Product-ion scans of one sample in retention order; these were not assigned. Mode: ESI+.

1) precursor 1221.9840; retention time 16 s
1221.9827  999
1092.7411  59
1089.9679  142
989.9640  84
790.3508  56
686.7871  71
478.1639  47
443.0843  59
434.7494  57
396.4001  57
324.1540  59
297.2613  55
217.8413  51
203.8992  56
183.9710  55
113.1116  59

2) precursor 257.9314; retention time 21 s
249.1729  155
241.8731  524
241.1379  854
240.2904  999
239.2607  605
234.1401  218
223.2714  173
217.9668  322
216.8385  869
212.0672  313
211.1372  748
201.1589  248
200.1715  389
199.2527  319
198.0699  650
175.0428  219
172.9237  184
154.9426  278
143.0659  269
123.0374  170
122.1062  257
68.0323  161

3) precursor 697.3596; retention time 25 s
689.3070  302
687.5682  377
680.3757  773
679.2325  999
654.2178  213
637.5753  198
625.1600  187
611.2702  149
608.3703  191
607.6946  155
605.3834  278
599.5112  313
594.2637  205
552.8944  202
540.7980  196
522.1040  174
508.5673  159
472.1239  176
458.8486  181
340.1311  462
323.3343  851
305.2043  164

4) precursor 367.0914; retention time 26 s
350.1105  47
349.2026  314
340.1082  255
339.3797  69
331.3904  50
325.3113  51
322.9983  115
308.9669  999
306.8966  24
264.7971  33
249.1201  22
233.2327  39
227.0160  52
221.2668  44
212.2706  22
211.1765  41
199.1668  63
196.9326  30
195.1859  30
175.0670  35
156.8423  22
123.0064  28

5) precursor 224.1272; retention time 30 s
207.1206  697
206.0649  999
201.9170  77
192.0811  112
189.2391  116
176.7901  58
166.0213  209
164.9567  947
163.9884  289
161.9524  60
151.0421  58
148.0612  71
145.8813  56
138.0153  120
136.8815  92
111.9024  202
100.0630  141
57.9821  219

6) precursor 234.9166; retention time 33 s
218.1393  31
217.1552  999
208.9699  49
207.1906  122
193.8919  79
193.1670  73
191.1175  105
179.1194  210
175.9335  80
175.2268  156
171.0439  33
163.1278  104
151.1237  49
148.9305  53
146.8649  51
137.1060  92
135.1163  70
128.9851  65
119.1266  71
117.1264  41
112.9891  84
109.0544  42

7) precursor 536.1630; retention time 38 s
448.4748  55
415.0353  513
344.9747  122
341.0155  130
326.9649  129
299.0608  369
281.0503  999
273.8684  56
223.0619  77
221.0829  114
163.1203  49
149.0445  363
147.0652  217
128.9527  73
127.0222  59
115.8771  49
114.1219  52

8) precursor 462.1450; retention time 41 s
445.1012  999
444.2657  249
443.4302  69
436.7921  48
432.9074  69
426.9896  49
420.8601  61
418.7783  67
417.7606  123
404.8776  52
404.2244  63
402.9258  90
389.9397  29
380.8927  34
377.4503  95
376.7749  73
348.8038  31
304.1014  58
289.2072  54
281.0737  34
265.2751  42
100.0366  27

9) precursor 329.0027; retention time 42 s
312.0833  72
311.1517  113
296.9939  54
287.8081  39
285.1503  34
266.8626  32
261.0215  33
255.1393  59
253.0049  999
251.9774  62
250.8806  547
215.2424  54
214.1234  59
209.0320  176
187.2036  40
177.0330  95
174.9448  196
170.9921  26
166.1761  25
151.0097  24
132.9968  34
98.9908  33

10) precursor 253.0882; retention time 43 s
235.1425  999
225.0468  113
217.1288  153
210.9756  148
207.0792  207
197.0556  121
195.1295  183
193.1370  116
176.9319  54
176.0465  57
174.8529  139
164.9934  36
163.1424  50
155.1250  44
151.1487  55
147.1106  39
138.1024  72
137.0616  51
125.0515  49
118.9573  35
111.0368  41
59.0830  100

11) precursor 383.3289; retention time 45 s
369.7949  103
366.1713  120
365.3414  999
355.3146  148
342.8759  85
341.1536  178
339.8580  105
327.2119  361
325.1385  241
323.8242  88
322.8480  383
309.3614  89
285.0257  141
263.1842  81
253.0813  181
247.2265  189
241.2679  117
239.1997  166
237.2871  131
205.1840  77
169.0096  133
163.1331  77

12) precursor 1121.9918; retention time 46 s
1104.0951  357
1102.7224  630
1100.7004  578
1077.6455  161
1049.8402  421
1036.7616  436
1007.5103  961
1004.5715  999
975.5190  285
455.9587  144

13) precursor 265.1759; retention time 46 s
248.1873  39
247.1574  999
236.9218  51
229.1713  170
223.1827  61
220.9862  122
207.1824  129
206.1295  964
205.1285  133
193.2036  34
191.1453  48
182.0644  42
181.1334  49
177.1011  77
165.1307  123
163.0361  75
152.9304  57
151.1190  43
149.0168  153
135.0466  54
123.1025  70
95.0513  45

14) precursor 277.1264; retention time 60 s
260.0521  127
259.1235  999
254.9333  57
249.2629  237
236.9976  137
235.9990  169
234.7763  121
232.9539  96
231.0909  446
218.0806  129
217.0078  178
203.0110  624
196.9958  55
186.9521  151
184.0214  57
167.0211  75
157.0352  205
149.0344  63
135.0742  64
133.0960  89
132.0983  89
123.1481  64

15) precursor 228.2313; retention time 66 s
211.2434  900
193.2310  999
192.1805  310
185.9301  118
169.1303  192
167.0802  76
164.1426  63
155.1079  114
153.1075  142
151.0286  170
149.8109  110
142.0050  226
140.1689  109
138.9779  82
133.0011  119
111.0238  112
88.1097  132

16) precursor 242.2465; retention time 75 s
225.0903  999
224.1411  679
215.8794  93
215.1188  73
207.2412  176
206.2151  332
205.2055  88
200.8817  220
200.0371  75
198.8152  62
198.0048  133
196.2532  94
182.1245  89
181.1487  223
173.9740  71
169.1067  60
150.0413  89
140.8392  99
115.9633  100
108.9512  95
107.9400  91
87.9444  100

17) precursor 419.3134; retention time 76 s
411.1052  154
402.4721  218
401.8290  503
401.0837  934
378.2641  199
376.3192  167
374.8829  163
361.3490  129
359.9468  237
359.0096  563
335.0732  344
300.1254  139
299.1495  149
293.2599  392
275.2105  999
265.0748  167
261.1754  177
211.1025  127
181.1257  153
148.8851  126
127.1300  708
85.0906  268

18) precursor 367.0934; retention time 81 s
350.0756  78
349.2147  373
348.4161  59
340.0189  266
324.8828  91
322.7357  34
313.3750  30
309.0727  999
308.3728  104
307.0925  31
306.2790  39
279.2690  65
264.9967  70
253.1292  67
233.1194  39
225.1941  34
221.1561  64
206.8883  34
193.0979  52
177.0546  35
159.0235  36
151.1994  36

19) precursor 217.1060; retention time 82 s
199.9508  85
199.0833  483
194.0325  23
175.9344  410
172.9913  999
159.0802  55
157.9860  243
157.1480  238
154.9525  658
135.1432  52
130.0194  26
129.0823  94
121.1092  22
116.9534  56
115.0980  49
110.9498  67
101.0529  30

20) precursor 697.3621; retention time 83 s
690.9658  164
688.2302  184
680.3874  813
679.2953  396
662.4008  317
654.8160  155
654.0472  307
653.0755  256
636.8852  487
635.7473  122
630.2764  173
621.1960  268
616.0161  175
613.0472  305
611.8537  260
576.5289  313
558.3203  146
531.1129  295
347.1380  178
340.1472  435
323.4006  999
237.1682  158

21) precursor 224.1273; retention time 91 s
207.8656  105
207.2041  240
206.1403  999
196.1934  129
189.2114  139
188.1870  77
182.1719  92
181.0551  133
180.1253  136
178.0760  126
167.1202  121
165.1688  480
161.1606  47
154.1184  144
139.9847  107
138.8653  53
127.1126  112
93.0924  96
58.0235  97

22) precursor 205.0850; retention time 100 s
190.2224  43
187.9189  400
187.0600  152
169.1041  63
163.9593  999
163.0380  158
161.0272  55
159.0295  33
149.1338  109
141.9006  59
134.8879  69
120.9511  52

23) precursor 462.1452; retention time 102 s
445.7395  35
445.0974  999
444.0293  226
436.8730  43
435.7715  59
427.3300  40
426.0843  24
424.4212  31
420.9369  39
419.8929  51
418.7876  58
405.0976  43
404.0834  40
402.8434  108
401.8463  80
401.0003  28
399.1270  42
381.0489  44
380.0471  38
377.0105  48
323.0648  41
274.1485  22

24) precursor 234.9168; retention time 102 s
218.0748  28
217.1923  999
193.9869  205
193.1241  337
192.0873  89
179.0608  101
177.1201  162
176.0291  42
175.1884  381
153.1781  53
146.1366  28
135.0749  66
133.0996  107
128.9608  497
123.0248  120
113.0116  51
107.0062  49
99.0302  75

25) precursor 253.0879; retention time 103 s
236.1857  54
235.1955  999
225.0932  37
217.1906  206
211.0309  67
209.9945  31
209.1633  32
207.1624  63
197.1676  40
195.0956  54
193.1836  88
189.1872  48
177.0603  116
175.1307  106
155.1353  26
147.0188  23
137.0750  39
109.0760  26
99.0324  45

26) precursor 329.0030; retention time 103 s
311.9693  27
311.1230  175
300.1013  27
269.0504  62
268.1714  34
255.1723  63
252.9114  999
250.9760  579
247.0316  34
244.9834  46
237.1884  53
209.0750  43
207.0646  47
176.9823  83
175.0101  57
98.9266  40

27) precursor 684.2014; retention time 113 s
667.4548  49
666.5832  137
662.2449  35
657.5867  43
648.7335  32
641.0239  106
639.7776  35
627.0074  69
624.8220  48
622.9465  42
621.3878  34
610.9434  57
600.0886  66
599.0316  60
595.1846  36
581.0770  40
562.8474  94
554.2045  45
429.1011  999
359.0471  53
355.1367  136
341.0976  68

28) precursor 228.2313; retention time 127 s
211.1063  525
210.1974  999
200.1921  181
186.9369  126
186.1597  28
184.9231  164
170.1095  121
169.0951  200
168.1009  56
152.1002  71
146.8255  84
136.0036  127
128.9336  61
114.0019  42
109.0584  147
104.9685  24
102.0191  52
87.9652  115
83.0468  22

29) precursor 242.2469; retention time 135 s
225.2386  999
213.0198  117
206.1588  139
202.0745  267
200.9112  124
199.0438  204
197.9074  404
196.7787  64
196.1317  96
187.1055  52
186.1047  62
183.0994  188
167.1308  142
165.0307  84
154.9198  106
151.0829  57
149.0644  83
128.1024  58
123.0071  109
112.9644  75
110.9838  118
80.9495  67

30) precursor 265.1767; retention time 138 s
257.1948  26
247.2127  801
237.1742  38
223.1189  50
221.2436  28
219.1002  27
209.1956  50
207.1343  138
206.0964  999
205.0037  31
191.1485  103
176.9791  32
163.0412  28
159.1684  38
138.0353  48
135.1261  49
127.1168  27
121.0589  57
111.1248  26
109.1323  74
81.0579  59
59.0751  31

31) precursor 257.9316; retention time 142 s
241.8486  62
241.1365  817
240.1183  999
230.1906  190
217.9454  253
216.9644  917
213.9791  215
211.2677  119
201.0355  453
200.1809  74
197.0070  127
181.1476  148
167.0165  183
161.1719  114
159.9310  144
153.0934  84
121.0925  75
116.0588  131
109.0202  153
101.1394  62
100.1058  140
88.0108  192

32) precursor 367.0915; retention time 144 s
365.4476  36
350.0670  61
349.1418  549
341.9030  53
340.2038  375
337.2694  41
322.1467  43
321.3607  28
309.0258  999
307.2053  109
305.0892  36
299.2498  42
265.0269  59
260.9738  26
253.1845  25
249.2082  57
243.3003  34
227.2105  23
207.1536  23
185.1021  26
165.0840  32
82.0146  26

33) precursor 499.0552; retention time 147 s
491.0557  156
482.2229  336
481.4972  510
480.6565  999
463.2946  199
456.9793  146
454.9766  315
441.1935  381
438.9478  255
437.1722  247
416.9862  270
414.0160  321
400.8997  270
400.0051  94
387.4381  171
380.2797  116
366.1263  210
337.3712  253
318.9026  134
301.2209  147
187.0400  103
134.0576  98

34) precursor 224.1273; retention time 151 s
207.2381  807
206.0531  440
196.1586  225
188.1826  96
183.1320  315
182.1846  122
181.2027  256
177.9825  297
177.0174  78
168.1689  104
167.0316  195
166.1149  138
165.0423  999
164.0130  104
156.1188  180
149.1814  285
147.0349  140
138.1172  114
136.9094  122
110.0123  37
60.0451  380

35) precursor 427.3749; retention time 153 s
409.8428  30
409.0107  145
383.7428  28
368.9295  33
355.1060  37
347.0448  26
341.1493  26
339.1523  22
329.1076  39
315.2118  237
307.0338  66
297.2451  97
287.2903  161
269.1672  999
203.0938  24
185.1518  84
179.1688  26
128.9994  99
110.9656  42

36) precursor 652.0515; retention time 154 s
643.9389  30
640.1161  54
637.7107  32
636.2948  26
635.4504  270
634.1209  33
630.9443  91
608.9080  29
591.8326  30
567.5134  33
561.8622  22
555.3815  21
554.2336  21
540.0816  62
517.2476  32
465.1258  20
448.9950  999
369.1219  104
336.9890  27
265.2242  38

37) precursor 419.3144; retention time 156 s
402.7909  490
402.1281  197
401.3670  743
400.6931  670
383.8872  206
378.8226  270
377.7936  171
376.8842  425
374.9009  287
358.9554  167
356.3147  164
344.9516  132
337.9023  136
320.9093  999
300.8926  263
299.2912  446
293.2805  491
275.1031  862
272.7630  126
148.9647  216
127.1445  561
71.0912  125

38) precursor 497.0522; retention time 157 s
479.8918  290
478.9084  267
477.6823  52
452.4322  62
440.3541  297
439.0512  52
437.7649  43
437.0992  221
434.9792  49
416.8561  195
414.5042  44
400.1110  60
398.9370  999
364.1562  143
339.2657  49
338.2135  50
334.0800  56
311.2350  97
297.1862  118
138.9497  55
111.0221  61
106.9914  45

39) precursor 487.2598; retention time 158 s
479.3661  288
478.7255  999
470.8855  41
469.9773  447
469.1173  107
444.1378  21
443.2968  34
440.7931  24
431.4180  37
426.9449  26
388.9872  21
297.2390  36

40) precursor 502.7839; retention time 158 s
494.9679  421
494.0529  999
486.3644  248
485.4664  317
484.8437  539
480.8889  80
474.4364  86
472.3615  82
469.4997  68
468.8866  98
458.9049  73
456.8781  108
443.0663  125
440.2098  79
423.0779  91
404.8492  645
381.8334  85
370.3188  76
284.9865  60
281.1534  89
221.1124  60
205.0683  65

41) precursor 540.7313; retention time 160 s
532.0289  655
523.9555  332
523.1401  999
522.1570  365
509.9572  73
506.5049  76
499.4619  107
483.3147  109
482.6595  124
451.9671  81
442.8320  809
421.0417  351
410.2087  84
399.1300  73
393.3412  73
384.3251  161
382.9607  138
379.0858  124
369.0987  120
347.2430  74
339.1440  117
273.7245  85

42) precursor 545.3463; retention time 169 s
545.3409  73
536.9502  221
536.1948  115
534.4940  72
533.7136  65
529.4553  32
528.4909  333
527.4573  999
519.4149  31
510.3709  50
509.5973  77
500.4152  76
499.2657  70
489.2676  60
483.3748  37
476.1581  36
457.2319  31
380.1797  32
377.2458  32
370.1710  44
351.2773  32
303.1249  32

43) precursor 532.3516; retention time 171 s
532.3539  57
487.2960  328
431.2330  859
375.1710  999
319.1086  37

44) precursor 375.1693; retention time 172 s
375.1709  578
319.1083  999
263.0461  456

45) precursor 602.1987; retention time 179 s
593.2628  23
591.2428  26
585.4136  457
584.6048  245
567.3679  284
557.4969  21
546.3815  23
545.2341  20
479.4272  21
420.1923  22
408.3848  26
407.3230  53
268.0758  999
214.9927  33
135.9951  60

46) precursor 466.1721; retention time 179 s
449.1456  104
410.1201  65
410.0669  41
409.1171  38
393.0848  999
341.2832  39
337.0225  202
323.2740  25
180.0494  27
179.0460  97
133.0853  74
128.1286  22
126.0221  24
109.1014  20
99.0433  27

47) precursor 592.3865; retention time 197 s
575.3638  999
574.4174  61
532.3425  41
511.0638  70
510.0934  104
445.1302  28
429.2087  22

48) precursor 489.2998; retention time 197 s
377.1766  181
376.1728  125
321.1137  61
320.1112  75
319.1105  25
243.0568  28
243.0209  107
186.9953  29
176.0387  26
175.0337  63
161.0376  292
161.0181  999
160.0341  572
140.0670  20
128.9521  22
104.9917  79

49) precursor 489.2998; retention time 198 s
472.5086  31
471.4880  55
445.2764  50
433.3102  621
432.3240  191
431.3020  36
429.3387  51
407.1757  166
401.2812  22
377.2241  70
376.2289  61
341.0849  37
339.2030  22
326.0486  55
325.0701  999
324.0894  267

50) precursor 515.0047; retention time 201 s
268.9973  439
186.9948  999
104.9917  316

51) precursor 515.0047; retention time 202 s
497.2401  88
496.1223  40
483.3107  47
471.1240  127
468.2737  32
456.9783  82
455.3723  300
441.3407  147
436.2223  36
432.9898  999
427.2832  130
409.2594  44
383.2631  66
353.1693  35
351.0263  131
327.2650  46
322.2426  43
311.3539  67
255.1161  42
253.1451  87
251.1098  64
195.2321  46

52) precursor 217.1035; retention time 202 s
200.1385  235
199.0596  999
189.0583  312
185.1822  186
176.0947  335
173.1225  627
171.0706  77
160.0741  43
159.0634  57
157.0943  201
155.0789  856
141.9871  128
134.9819  110
134.0030  78
133.1761  117
124.9903  92
124.0780  69
119.1102  52
114.1056  69
111.0524  189
100.0035  95
88.9385  99

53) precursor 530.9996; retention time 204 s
522.6094  823
521.7230  310
514.0333  241
513.2874  999
496.4245  176
495.4246  229
487.2112  381
472.3423  184
467.3953  208
449.1357  289
446.9630  186
443.4649  195
441.5013  208
327.3937  283
299.2179  156
298.2908  229
293.2590  281
273.1707  197
231.0570  151
217.1179  155
177.2219  312
133.0908  482

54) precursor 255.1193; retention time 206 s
255.1192  999
223.0928  53
212.9882  58
197.0771  22
195.1372  858
193.1575  39
191.1418  34
187.9612  23
181.0828  907
178.9366  23
167.1403  26
151.0183  26
149.1319  35
143.0202  23
139.0747  47
138.0647  29
137.0565  42
135.1169  28
128.9527  28
123.1160  25
123.0411  299
109.1004  44

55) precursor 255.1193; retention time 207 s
237.1943  241
223.2051  29
219.1613  42
209.1346  24
197.0712  22
195.0647  999
180.9957  269
137.9625  25
136.9446  86
122.9516  177

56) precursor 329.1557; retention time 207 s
329.1554  999
255.1196  690
226.8843  104
209.0957  58
201.2014  38
197.0782  258
195.0982  146
188.1003  40
186.9107  63
183.0616  178
181.0826  156
176.0651  269
174.9913  146
167.0167  43
164.9201  62
137.0567  211
128.9530  80
123.0408  120
98.9836  824

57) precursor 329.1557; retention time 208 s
312.1460  176
311.1819  194
284.1883  129
269.2432  62
256.0815  49
255.1241  417
253.0398  999
251.0162  494
248.0916  81
247.0922  56
239.1156  87
213.9541  51
209.0960  99
197.0209  201
195.1432  191
183.1216  192
176.0380  93
175.0398  106
138.0811  65
137.0234  173
135.0504  121
123.0079  74

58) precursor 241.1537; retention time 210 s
224.1721  157
223.1706  999
213.2603  87
209.0945  31
198.0292  72
197.1862  109
196.1412  200
195.0957  232
187.2025  29
181.1424  173
177.0660  47
153.1362  68
135.0825  156
134.0890  80
133.0815  64
129.0603  85
127.1057  63
113.1004  82
105.0477  31
95.0914  64
89.1210  86
71.0758  31

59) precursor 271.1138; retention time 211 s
271.1122  999
265.8145  173
197.0791  347
191.1746  164
191.1689  162
145.9666  166
142.8479  176
137.8990  185
137.0650  314
128.9528  429
103.8561  175
100.1251  175

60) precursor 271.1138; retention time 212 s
254.2584  595
253.0905  860
243.2517  91
240.2447  108
239.2628  293
235.9361  999
227.2352  110
225.1732  215
215.0055  200
213.1148  270
211.0799  250
200.1691  220
198.8909  364
197.1307  982
187.1877  112
166.9945  123
139.1576  416
137.0284  522
113.1503  601
88.9582  165
86.1157  126
69.0615  284

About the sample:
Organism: Homo sapiens
Acquired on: LTQ Orbitrap Velos
Preparation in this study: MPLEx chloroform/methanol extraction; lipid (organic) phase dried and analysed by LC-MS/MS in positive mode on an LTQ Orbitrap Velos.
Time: 3 hours
Method: lipidomics, positive mode
Treatment: MERS-CoV expressing RFP infection
Material: Calu-3 2B4 cells
Dataset: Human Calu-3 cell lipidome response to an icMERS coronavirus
